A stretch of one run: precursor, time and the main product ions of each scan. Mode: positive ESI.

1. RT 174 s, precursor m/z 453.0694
86.102=58,
110.076=3,
132.107=8,
156.082=4,
162.060=14,
199.184=7,
208.065=3,
245.119=3,
245.190=100,
246.193=15,
264.022=4,
282.031=9

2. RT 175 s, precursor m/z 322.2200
86.102=6,
110.076=9,
120.085=7,
129.107=7,
151.128=46,
206.122=7,
234.201=8,
235.184=23,
276.211=11,
278.226=54,
279.227=7,
280.206=22,
305.189=5,
322.216=100

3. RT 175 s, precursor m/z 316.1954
70.071=17,
84.087=31,
86.102=100,
110.076=35,
116.075=28,
120.086=32,
129.107=18,
130.091=21,
136.081=15,
147.117=19,
156.081=15,
173.134=52,
215.142=13,
277.132=16

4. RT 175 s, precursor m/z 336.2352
86.101=26,
100.081=29,
110.077=25,
119.053=24,
120.086=31,
124.091=28,
129.107=22,
130.091=20,
136.080=100,
147.117=17,
162.059=24,
170.097=44,
206.121=22,
234.128=36

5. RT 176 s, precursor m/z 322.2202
86.102=7,
110.076=7,
120.086=4,
151.127=52,
152.130=5,
234.202=8,
235.185=24,
236.215=5,
276.210=10,
278.135=6,
278.227=48,
279.230=8,
280.205=21,
322.216=100

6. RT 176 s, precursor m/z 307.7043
70.072=65,
84.087=39,
86.102=99,
110.076=100,
120.086=41,
127.093=62,
129.107=53,
130.092=67,
147.117=65,
175.123=70,
187.148=81,
244.170=95,
272.175=67,
301.189=53

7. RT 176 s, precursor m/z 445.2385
70.071=29,
86.102=34,
129.107=14,
136.081=42,
145.033=14,
162.059=15,
177.059=39,
183.117=12,
201.128=69,
217.122=100,
218.123=11,
229.159=39,
237.128=19,
442.274=11

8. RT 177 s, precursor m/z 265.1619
70.072=4,
72.087=18,
91.060=3,
103.059=10,
110.076=4,
116.076=18,
120.086=100,
121.089=10,
145.033=9,
166.091=7,
177.062=8,
221.059=5

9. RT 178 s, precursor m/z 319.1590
86.103=10,
110.076=7,
132.049=6,
150.059=5,
151.127=5,
173.133=10,
231.081=25,
233.144=8,
259.123=33,
260.123=5,
277.133=100,
278.136=13,
284.118=16,
302.128=36

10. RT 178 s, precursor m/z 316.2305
72.087=30,
86.103=30,
110.077=14,
129.107=9,
150.059=8,
159.118=13,
171.153=28,
173.133=23,
231.080=32,
233.143=8,
259.123=38,
277.133=100,
284.117=17,
302.128=35

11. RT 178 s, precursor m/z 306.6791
84.087=25,
86.102=45,
110.076=100,
129.107=20,
130.091=13,
147.117=12,
156.081=13,
175.123=26,
176.086=24,
194.097=16,
221.107=36,
239.119=17,
249.102=20,
267.113=31

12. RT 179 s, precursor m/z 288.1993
70.072=17,
72.087=31,
84.087=17,
86.102=88,
110.077=13,
116.075=47,
120.085=21,
129.107=78,
130.091=12,
132.105=9,
136.080=12,
143.123=100,
147.118=11,
175.124=8

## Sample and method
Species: Mus musculus
MS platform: impact
Study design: Fecal metabolomics of mice infected with Trypanosoma cruzi (Chagas disease model) compared with uninfected mice. Feces were collected repeatedly from before infection up to 90 days post-infection.
Preparation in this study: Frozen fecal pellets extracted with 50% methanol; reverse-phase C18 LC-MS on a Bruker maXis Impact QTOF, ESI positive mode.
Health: healthy
Latitude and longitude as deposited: 32.84 N, 117.26 W
Material: feces
Method: LC-MS C18 positive ESI, maXis Impact
Extract: 50% methanol
Time: day 24 post-infection
Treatment: uninfected control
Infection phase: post
Repository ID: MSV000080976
